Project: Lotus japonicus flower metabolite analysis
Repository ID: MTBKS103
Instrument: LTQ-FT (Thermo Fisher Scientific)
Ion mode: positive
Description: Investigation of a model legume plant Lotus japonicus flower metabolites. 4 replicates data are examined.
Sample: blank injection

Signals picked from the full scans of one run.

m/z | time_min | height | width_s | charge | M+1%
329.236 | 23.44 | 3.4e4 | 3 | - | -
592.317 | 23.45 | 1.2e4 | 8 | - | -
284.203 | 23.45 | 5.2e3 | 6 | - | -
249.206 | 23.46 | 4.6e4 | 4 | - | -
253.220 | 23.46 | 4.7e3 | 5 | - | -
224.186 | 23.48 | 1.8e4 | 7 | - | -
620.349 | 23.48 | 7.5e3 | 5 | - | -
217.105 | 23.48 | 5.3e3 | 7 | - | -
300.198 | 23.49 | 5.5e3 | 4 | - | -
252.217 | 23.54 | 2.9e4 | 8 | - | -
261.131 | 23.54 | 9.9e3 | 9 | - | -
305.158 | 23.55 | 4.7e4 | 3 | - | -
249.206 | 23.55 | 4.4e4 | 10 | - | -
284.203 | 23.55 | 5.4e3 | 5 | - | -
416.286 | 23.57 | 1.7e4 | 8 | - | -
239.149 | 23.60 | 1.2e4 | 23 | - | -
300.202 | 23.62 | 5.0e4 | 5 | - | -
207.159 | 23.63 | 9.7e3 | 5 | - | -
224.186 | 23.66 | 1.7e4 | 17 | - | -
294.260 | 23.66 | 1.1e4 | 19 | - | -
329.235 | 23.68 | 3.4e4 | 3 | - | -
305.157 | 23.70 | 1.2e4 | 6 | - | -
250.209 | 23.73 | 7.8e3 | 18 | - | -
217.105 | 23.74 | 7.0e3 | 11 | - | -
349.180 | 23.75 | 2.8e4 | 4 | - | -
305.157 | 23.79 | 1.4e4 | 12 | - | -
239.149 | 23.79 | 1.0e4 | 6 | - | -
249.206 | 23.80 | 5.0e4 | 8 | - | -
267.236 | 23.80 | 1.5e4 | 18 | - | -
322.295 | 23.80 | 3.6e3 | 4 | - | -
345.232 | 23.82 | 3.1e4 | 3 | - | -
284.207 | 23.82 | 7.3e4 | 6 | - | -
344.228 | 23.82 | 4.7e4 | 136 | - | -
301.204 | 23.83 | 4.3e4 | 3 | - | -
476.306 | 23.83 | 1.0e4 | 4 | - | -
224.185 | 23.85 | 1.2e4 | 5 | - | -
240.181 | 23.87 | 2.4e4 | 22 | - | -
295.267 | 23.88 | 2.6e4 | 21 | - | -
256.175 | 23.88 | 2.3e4 | 14 | - | -
284.203 | 23.88 | 7.5e3 | 8 | - | -
329.236 | 23.91 | 9.0e3 | 10 | - | -
224.186 | 23.93 | 1.4e4 | 5 | - | -
261.131 | 23.93 | 1.2e4 | 23 | - | -
285.209 | 23.94 | 4.7e4 | 3 | - | -
327.200 | 23.96 | 2.3e4 | 3 | - | -
389.259 | 23.96 | 1.0e4 | 2 | - | -
239.149 | 23.96 | 1.0e4 | 18 | - | -
294.260 | 23.98 | 1.2e4 | 9 | - | -
256.175 | 23.99 | 2.4e4 | 8 | - | -
305.158 | 24.00 | 6.2e4 | 4 | - | -
272.193 | 24.02 | 3.7e4 | 2 | - | -
224.186 | 24.02 | 1.6e4 | 7 | - | -
252.217 | 24.04 | 3.0e4 | 11 | - | -
249.206 | 24.05 | 4.1e4 | 3 | - | -
327.202 | 24.08 | 1.7e4 | 3 | - | -
305.158 | 24.11 | 6.5e4 | 3 | - | -
345.232 | 24.11 | 3.0e4 | 3 | - | -
249.206 | 24.12 | 4.7e4 | 8 | 1 | 23
389.256 | 24.18 | 1.6e4 | 4 | - | -
240.180 | 24.20 | 2.2e4 | 4 | - | -
239.149 | 24.21 | 1.1e4 | 8 | - | -
229.141 | 24.21 | 4.6e3 | 5 | - | -
305.158 | 24.22 | 4.0e4 | 3 | - | -
250.209 | 24.24 | 7.7e3 | 8 | - | -
271.188 | 24.26 | 3.0e4 | 21 | - | -
240.180 | 24.26 | 1.9e4 | 4 | - | -
224.186 | 24.26 | 1.5e4 | 8 | - | -
301.206 | 24.29 | 3.7e4 | 3 | - | -
217.105 | 24.29 | 6.8e3 | 14 | - | -
349.183 | 24.29 | 6.4e3 | 16 | - | -
327.201 | 24.30 | 6.1e3 | 8 | - | -
249.206 | 24.32 | 4.8e4 | 5 | - | -
256.175 | 24.32 | 2.6e4 | 23 | - | -
301.207 | 24.33 | 4.4e4 | 3 | - | -
252.217 | 24.34 | 3.1e4 | 9 | - | -
249.206 | 24.37 | 4.2e4 | 4 | - | -
416.287 | 24.38 | 1.9e4 | 3 | - | -
284.203 | 24.38 | 5.6e3 | 8 | - | -
261.131 | 24.40 | 1.2e4 | 33 | - | -
229.141 | 24.41 | 5.2e4 | 3 | - | -
249.206 | 24.43 | 4.6e4 | 3 | - | -
240.180 | 24.43 | 2.3e4 | 9 | - | -
224.186 | 24.43 | 1.7e4 | 11 | - | -
389.259 | 24.46 | 1.8e4 | 3 | - | -
267.236 | 24.48 | 1.6e4 | 71 | - | -
240.180 | 24.49 | 2.0e4 | 4 | - | -
301.205 | 24.49 | 7.9e3 | 8 | - | -
252.217 | 24.51 | 2.9e4 | 10 | - | -
217.105 | 24.52 | 5.8e3 | 8 | - | -
389.256 | 24.54 | 1.7e4 | 3 | - | -
329.236 | 24.56 | 1.0e4 | 8 | - | -
271.188 | 24.59 | 2.9e4 | 5 | - | -
256.175 | 24.60 | 2.2e4 | 19 | - | -
249.206 | 24.62 | 4.8e4 | 15 | - | -
261.131 | 24.62 | 1.3e4 | 6 | - | -
224.186 | 24.63 | 1.6e4 | 8 | - | -
207.159 | 24.63 | 9.2e3 | 7 | - | -
416.285 | 24.65 | 1.2e4 | 10 | - | -
295.267 | 24.68 | 2.6e4 | 58 | - | -
327.203 | 24.69 | 2.4e4 | 4 | - | -
389.257 | 24.69 | 9.4e3 | 7 | - | -
224.185 | 24.70 | 1.4e4 | 4 | - | -
349.183 | 24.71 | 6.6e3 | 17 | - | -
207.159 | 24.74 | 1.1e4 | 6 | - | -
250.207 | 24.76 | 4.7e4 | 3 | - | -
217.105 | 24.76 | 6.3e3 | 16 | - | -
272.191 | 24.76 | 5.4e3 | 9 | - | -
271.188 | 24.79 | 3.1e4 | 6 | - | -
283.175 | 24.81 | 8.0e3 | 14 | - | -
300.202 | 24.82 | 5.1e4 | 34 | 1 | 13
256.175 | 24.82 | 2.1e4 | 8 | - | -
224.186 | 24.82 | 1.5e4 | 8 | - | -
266.229 | 24.82 | 8.3e3 | 6 | - | -
261.131 | 24.88 | 1.1e4 | 20 | - | -
349.183 | 24.88 | 6.4e3 | 8 | - | -
327.200 | 24.90 | 1.8e4 | 3 | - | -
476.309 | 24.90 | 1.1e4 | 2 | - | -
252.217 | 24.90 | 3.3e4 | 16 | - | -
256.175 | 24.90 | 2.2e4 | 3 | - | -
224.186 | 24.90 | 1.7e4 | 19 | - | -
272.191 | 24.90 | 6.9e3 | 6 | - | -
256.175 | 24.96 | 2.4e4 | 4 | - | -
349.183 | 24.98 | 5.2e3 | 6 | - | -
306.262 | 25.01 | 1.4e4 | 3 | - | -
285.210 | 25.01 | 1.3e4 | 34 | - | -
207.159 | 25.01 | 1.2e4 | 10 | - | -
432.281 | 25.02 | 2.1e4 | 3 | - | -
391.284 | 25.03 | 1.6e4 | 80 | - | -
301.206 | 25.04 | 4.9e4 | 3 | - | -
345.232 | 25.04 | 2.8e4 | 3 | - | -
249.206 | 25.04 | 5.1e4 | 6 | - | -
240.181 | 25.06 | 2.2e4 | 12 | - | -
256.175 | 25.06 | 2.1e4 | 7 | - | -
416.286 | 25.07 | 1.7e4 | 4 | - | -
267.236 | 25.07 | 1.6e4 | 20 | - | -
283.176 | 25.10 | 5.8e4 | 3 | - | -
249.206 | 25.12 | 4.7e4 | 8 | 1 | 22
329.238 | 25.13 | 3.4e4 | 3 | - | -
252.217 | 25.14 | 3.3e4 | 8 | - | -
272.191 | 25.14 | 5.9e3 | 6 | - | -
391.284 | 25.17 | 1.8e4 | 137 | - | -
266.229 | 25.17 | 8.1e3 | 14 | - | -
300.202 | 25.20 | 4.7e4 | 8 | - | -
261.131 | 25.20 | 1.3e4 | 22 | - | -
239.149 | 25.21 | 5.9e3 | 6 | - | -
295.267 | 25.25 | 2.6e4 | 17 | - | -
217.105 | 25.25 | 6.3e3 | 12 | - | -
240.181 | 25.28 | 2.5e4 | 29 | - | -
256.175 | 25.28 | 2.4e4 | 14 | - | -
389.257 | 25.29 | 7.6e3 | 5 | - | -
252.217 | 25.31 | 2.8e4 | 4 | - | -
249.206 | 25.32 | 5.1e4 | 6 | - | -
345.229 | 25.34 | 3.4e4 | 3 | - | -
327.201 | 25.36 | 6.6e3 | 25 | - | -
300.202 | 25.37 | 5.2e4 | 9 | 1 | 12
271.188 | 25.37 | 3.0e4 | 8 | - | -
207.159 | 25.37 | 9.4e3 | 4 | - | -
239.149 | 25.37 | 8.4e3 | 8 | - | -
229.141 | 25.37 | 4.3e3 | 5 | - | -
285.210 | 25.39 | 1.1e4 | 23 | - | -
306.264 | 25.40 | 5.0e3 | 5 | - | -
256.175 | 25.43 | 2.1e4 | 6 | - | -
272.191 | 25.48 | 8.1e3 | 4 | - | -
301.205 | 25.48 | 6.8e3 | 10 | - | -
283.175 | 25.50 | 1.0e4 | 24 | - | -
207.159 | 25.50 | 6.9e3 | 6 | - | -
345.232 | 25.51 | 2.5e4 | 3 | - | -
300.202 | 25.51 | 5.0e4 | 16 | - | -
224.186 | 25.51 | 1.6e4 | 7 | - | -
256.175 | 25.53 | 2.5e4 | 4 | - | -
239.149 | 25.54 | 1.1e4 | 5 | - | -
207.159 | 25.56 | 9.1e3 | 6 | - | -
267.236 | 25.58 | 1.5e4 | 13 | - | -
328.233 | 25.61 | 4.9e4 | 26 | - | -
224.186 | 25.61 | 1.8e4 | 7 | - | -
252.217 | 25.62 | 3.0e4 | 12 | - | -
272.192 | 25.62 | 4.0e3 | 6 | - | -
295.267 | 25.65 | 2.5e4 | 23 | - | -
305.157 | 25.65 | 1.4e4 | 33 | - | -
239.148 | 25.67 | 7.0e4 | 3 | - | -
285.211 | 25.70 | 4.1e4 | 3 | - | -
256.175 | 25.70 | 2.6e4 | 15 | - | -
240.181 | 25.70 | 2.3e4 | 8 | - | -
432.281 | 25.71 | 2.8e4 | 3 | - | -
345.234 | 25.71 | 2.4e4 | 4 | - | -
249.206 | 25.72 | 5.0e4 | 8 | - | -
224.186 | 25.76 | 1.4e4 | 7 | - | -
207.159 | 25.76 | 8.8e3 | 6 | - | -
329.235 | 25.78 | 2.2e4 | 3 | - | -
252.217 | 25.80 | 3.1e4 | 8 | - | -
239.149 | 25.83 | 9.0e3 | 9 | - | -
328.233 | 25.84 | 4.7e4 | 24 | - | -
256.175 | 25.84 | 2.3e4 | 5 | - | -
283.175 | 25.86 | 9.9e3 | 12 | - | -
249.206 | 25.87 | 4.6e4 | 8 | - | -
240.181 | 25.87 | 2.3e4 | 16 | - | -
389.257 | 25.89 | 5.5e3 | 7 | - | -
295.267 | 25.90 | 2.5e4 | 15 | - | -
349.183 | 25.90 | 5.2e3 | 5 | - | -
345.231 | 25.92 | 3.5e4 | 5 | - | -
301.205 | 25.92 | 7.6e3 | 5 | - | -
250.210 | 25.93 | 3.1e4 | 3 | - | -
284.207 | 25.94 | 7.2e4 | 10 | - | -
271.188 | 25.94 | 3.7e4 | 31 | - | -
217.104 | 25.95 | 5.9e3 | 5 | - | -
207.159 | 25.97 | 1.3e4 | 11 | - | -
224.186 | 25.98 | 1.6e4 | 4 | - | -
249.206 | 26.00 | 4.8e4 | 5 | - | -
283.175 | 26.05 | 8.8e3 | 6 | - | -
250.209 | 26.05 | 7.3e3 | 9 | - | -
329.236 | 26.06 | 3.0e4 | 3 | - | -
285.210 | 26.06 | 1.2e4 | 43 | - | -
328.229 | 26.06 | 3.7e3 | 8 | - | -
416.285 | 26.09 | 2.2e4 | 3 | - | -
261.131 | 26.09 | 1.2e4 | 23 | - | -
301.205 | 26.09 | 5.4e3 | 9 | - | -
271.188 | 26.11 | 3.3e4 | 8 | - | -
256.175 | 26.11 | 2.2e4 | 10 | - | -
239.149 | 26.11 | 1.0e4 | 10 | - | -
207.159 | 26.12 | 8.6e3 | 4 | - | -
249.206 | 26.14 | 4.9e4 | 14 | - | -
240.180 | 26.14 | 2.1e4 | 4 | - | -
266.229 | 26.14 | 7.5e3 | 8 | - | -
284.207 | 26.16 | 6.6e4 | 7 | - | -
272.191 | 26.16 | 5.0e3 | 19 | - | -
239.149 | 26.17 | 1.1e4 | 8 | - | -
224.186 | 26.22 | 1.3e4 | 4 | - | -
305.157 | 26.23 | 3.8e4 | 3 | - | -
283.175 | 26.27 | 9.5e3 | 25 | - | -
224.186 | 26.28 | 1.3e4 | 4 | - | -
345.233 | 26.30 | 2.1e4 | 4 | - | -
300.202 | 26.30 | 4.7e4 | 39 | - | -
256.175 | 26.30 | 2.4e4 | 11 | - | -
266.229 | 26.30 | 6.4e3 | 4 | - | -
327.201 | 26.31 | 1.2e4 | 3 | - | -
267.236 | 26.31 | 1.5e4 | 33 | - | -
301.207 | 26.33 | 4.0e4 | 3 | - | -
271.188 | 26.34 | 3.4e4 | 4 | - | -
217.105 | 26.34 | 6.8e3 | 6 | - | -
249.206 | 26.36 | 5.0e4 | 5 | - | -
252.217 | 26.36 | 3.1e4 | 28 | - | -
224.186 | 26.36 | 1.7e4 | 5 | - | -
432.280 | 26.37 | 1.8e4 | 10 | - | -
256.175 | 26.39 | 2.0e4 | 8 | - | -
249.206 | 26.41 | 5.0e4 | 6 | - | -
271.188 | 26.41 | 3.4e4 | 6 | - | -
207.159 | 26.41 | 8.9e3 | 5 | - | -
389.259 | 26.42 | 1.3e4 | 3 | - | -
301.205 | 26.44 | 4.4e4 | 3 | - | -
272.189 | 26.45 | 4.6e4 | 3 | - | -
224.186 | 26.45 | 1.5e4 | 7 | - | -
388.255 | 26.47 | 6.9e4 | 3 | - | -
217.105 | 26.47 | 6.4e3 | 4 | - | -
207.159 | 26.50 | 1.1e4 | 4 | - | -
252.217 | 26.52 | 3.1e4 | 8 | - | -
328.233 | 26.53 | 5.1e4 | 10 | - | -
224.186 | 26.53 | 1.3e4 | 5 | - | -
345.231 | 26.55 | 1.9e4 | 6 | - | -
256.175 | 26.55 | 2.1e4 | 5 | - | -
250.208 | 26.56 | 5.8e4 | 3 | - | -
329.235 | 26.56 | 3.1e4 | 3 | - | -
271.188 | 26.56 | 3.2e4 | 8 | - | -
328.228 | 26.56 | 3.6e3 | 4 | - | -
305.157 | 26.59 | 7.3e4 | 3 | - | -
389.258 | 26.59 | 9.4e3 | 5 | - | -
249.206 | 26.60 | 5.1e4 | 6 | - | -
261.131 | 26.60 | 1.2e4 | 12 | - | -
239.149 | 26.61 | 8.9e3 | 23 | - | -
256.175 | 26.63 | 1.8e4 | 5 | - | -
224.186 | 26.66 | 1.5e4 | 6 | - | -
207.159 | 26.66 | 1.0e4 | 4 | - | -
249.206 | 26.67 | 4.8e4 | 5 | - | -
294.260 | 26.67 | 1.1e4 | 7 | - | -
250.211 | 26.69 | 5.1e4 | 3 | - | -
252.217 | 26.70 | 3.3e4 | 8 | - | -
271.188 | 26.70 | 3.3e4 | 8 | - | -
240.181 | 26.72 | 2.5e4 | 26 | - | -
256.175 | 26.72 | 2.2e4 | 17 | - | -
207.159 | 26.72 | 8.9e3 | 5 | - | -
283.175 | 26.74 | 9.6e3 | 11 | - | -
224.186 | 26.77 | 1.3e4 | 4 | - | -
229.141 | 26.80 | 4.7e3 | 5 | - | -
345.233 | 26.81 | 2.7e4 | 3 | - | -
284.207 | 26.81 | 7.4e4 | 6 | - | -
252.217 | 26.81 | 3.2e4 | 13 | - | -
207.159 | 26.81 | 1.2e4 | 5 | - | -
249.206 | 26.83 | 6.1e4 | 9 | - | -
261.131 | 26.85 | 1.3e4 | 11 | - | -
207.159 | 26.85 | 1.0e4 | 8 | - | -
327.201 | 26.86 | 7.0e3 | 21 | - | -
324.205 | 26.88 | 1.3e4 | 2 | - | -
301.204 | 26.91 | 5.7e4 | 3 | - | -
271.188 | 26.91 | 3.1e4 | 5 | - | -
239.149 | 26.91 | 8.4e3 | 6 | - | -
373.262 | 26.91 | 3.0e3 | 4 | - | -
329.238 | 26.92 | 2.4e4 | 3 | - | -
432.280 | 26.92 | 2.2e4 | 3 | - | -
229.141 | 26.92 | 4.8e3 | 5 | - | -
249.206 | 26.96 | 5.1e4 | 8 | - | -
272.191 | 26.96 | 6.8e3 | 10 | - | -
253.218 | 26.98 | 2.2e4 | 4 | - | -
249.206 | 27.00 | 4.2e4 | 5 | - | -
283.175 | 27.00 | 8.9e3 | 20 | - | -
300.202 | 27.02 | 4.7e4 | 20 | - | -
250.211 | 27.03 | 4.7e4 | 3 | - | -
284.207 | 27.03 | 7.3e4 | 8 | - | -
285.209 | 27.05 | 2.8e4 | 3 | - | -
271.188 | 27.05 | 3.2e4 | 10 | - | -
267.236 | 27.05 | 1.3e4 | 17 | - | -
306.264 | 27.05 | 5.0e3 | 7 | - | -
301.203 | 27.06 | 5.3e4 | 3 | - | -
329.235 | 27.06 | 3.4e4 | 3 | - | -
224.186 | 27.07 | 1.5e4 | 8 | - | -
1034.552 | 27.08 | 2.2e4 | 10 | 1 | 56
252.217 | 27.11 | 3.0e4 | 24 | - | -
239.149 | 27.13 | 1.0e4 | 19 | - | -
306.264 | 27.14 | 2.3e4 | 5 | - | -
285.210 | 27.17 | 4.2e4 | 3 | - | -
301.206 | 27.19 | 2.9e4 | 3 | - | -
207.159 | 27.19 | 8.8e3 | 6 | - | -
249.206 | 27.21 | 5.3e4 | 6 | - | -
217.105 | 27.21 | 8.0e3 | 4 | - | -
224.186 | 27.22 | 1.4e4 | 6 | - | -
345.232 | 27.24 | 2.6e4 | 3 | - | -
349.185 | 27.25 | 2.7e4 | 3 | - | -
240.181 | 27.25 | 2.3e4 | 18 | - | -
327.201 | 27.27 | 5.9e3 | 6 | - | -
249.206 | 27.29 | 4.6e4 | 5 | 1 | 19
416.288 | 27.30 | 1.6e4 | 4 | - | -
224.186 | 27.30 | 1.3e4 | 7 | - | -
207.159 | 27.30 | 1.1e4 | 6 | - | -
283.175 | 27.32 | 8.1e3 | 16 | - | -
249.206 | 27.35 | 4.6e4 | 5 | - | -
389.258 | 27.36 | 5.5e3 | 3 | - | -
294.260 | 27.36 | 1.1e4 | 26 | - | -
349.183 | 27.41 | 2.7e4 | 3 | - | -
416.285 | 27.41 | 7.1e3 | 8 | - | -
327.202 | 27.41 | 6.3e3 | 10 | - | -
285.211 | 27.44 | 4.6e4 | 3 | - | -
249.206 | 27.44 | 4.9e4 | 7 | 1 | 18
301.205 | 27.46 | 6.1e3 | 9 | - | -
267.236 | 27.47 | 1.6e4 | 16 | - | -
224.186 | 27.47 | 1.2e4 | 7 | - | -
261.131 | 27.47 | 1.2e4 | 19 | - | -
345.231 | 27.51 | 7.2e3 | 11 | - | -
261.131 | 27.54 | 1.3e4 | 6 | - | -
324.207 | 27.54 | 4.6e3 | 5 | - | -
224.186 | 27.58 | 1.6e4 | 6 | - | -
294.260 | 27.58 | 1.2e4 | 8 | - | -
345.231 | 27.58 | 7.9e3 | 4 | - | -
272.191 | 27.62 | 5.4e3 | 10 | - | -
249.206 | 27.65 | 5.5e4 | 9 | - | -
256.175 | 27.66 | 2.3e4 | 40 | - | -
271.188 | 27.69 | 3.5e4 | 10 | - | -
224.185 | 27.69 | 1.4e4 | 4 | - | -
229.141 | 27.69 | 4.7e3 | 5 | - | -
329.235 | 27.71 | 2.8e4 | 3 | - | -
217.104 | 27.71 | 6.3e3 | 5 | - | -
432.279 | 27.72 | 1.9e4 | 6 | - | -
349.183 | 27.73 | 7.9e3 | 7 | - | -
224.186 | 27.74 | 1.6e4 | 7 | - | -
305.157 | 27.74 | 1.5e4 | 30 | - | -
250.209 | 27.74 | 7.2e3 | 5 | - | -
416.284 | 27.75 | 1.4e4 | 4 | - | -
240.181 | 27.76 | 2.1e4 | 4 | - | -
301.204 | 27.77 | 3.1e4 | 2 | - | -
267.236 | 27.77 | 1.5e4 | 33 | - | -
253.220 | 27.79 | 4.0e3 | 6 | - | -
300.202 | 27.80 | 4.7e4 | 80 | - | -
271.188 | 27.80 | 3.8e4 | 7 | - | -
250.208 | 27.82 | 5.0e4 | 3 | - | -
271.188 | 27.85 | 3.3e4 | 4 | - | -
345.231 | 27.86 | 2.2e4 | 3 | - | -
250.210 | 27.88 | 5.4e4 | 3 | - | -
328.233 | 27.88 | 4.9e4 | 14 | - | -
294.260 | 27.88 | 1.1e4 | 18 | - | -
224.186 | 27.90 | 1.5e4 | 7 | - | -
252.217 | 27.91 | 2.8e4 | 8 | - | -
256.175 | 27.91 | 2.1e4 | 8 | - | -
240.180 | 27.93 | 2.1e4 | 9 | - | -
272.190 | 27.96 | 3.9e4 | 4 | - | -
249.206 | 27.96 | 5.1e4 | 5 | - | -
271.188 | 27.96 | 3.8e4 | 13 | - | -
253.220 | 27.96 | 4.6e3 | 4 | - | -
224.186 | 27.98 | 1.4e4 | 4 | - | -
327.203 | 27.99 | 1.6e4 | 3 | - | -
207.159 | 27.99 | 9.5e3 | 7 | - | -
240.180 | 28.01 | 1.9e4 | 3 | - | -
305.157 | 28.01 | 1.3e4 | 18 | - | -
256.175 | 28.02 | 1.8e4 | 6 | - | -
294.260 | 28.02 | 9.7e3 | 6 | - | -
249.206 | 28.04 | 5.0e4 | 8 | - | -
224.186 | 28.04 | 1.4e4 | 4 | - | -
345.231 | 28.05 | 2.0e4 | 4 | - | -
252.217 | 28.05 | 2.8e4 | 8 | - | -
240.181 | 28.05 | 2.1e4 | 5 | - | -
217.104 | 28.07 | 8.4e3 | 8 | - | -
229.141 | 28.07 | 3.5e3 | 4 | - | -
224.186 | 28.09 | 1.2e4 | 6 | - | -
344.228 | 28.10 | 4.2e4 | 54 | - | -
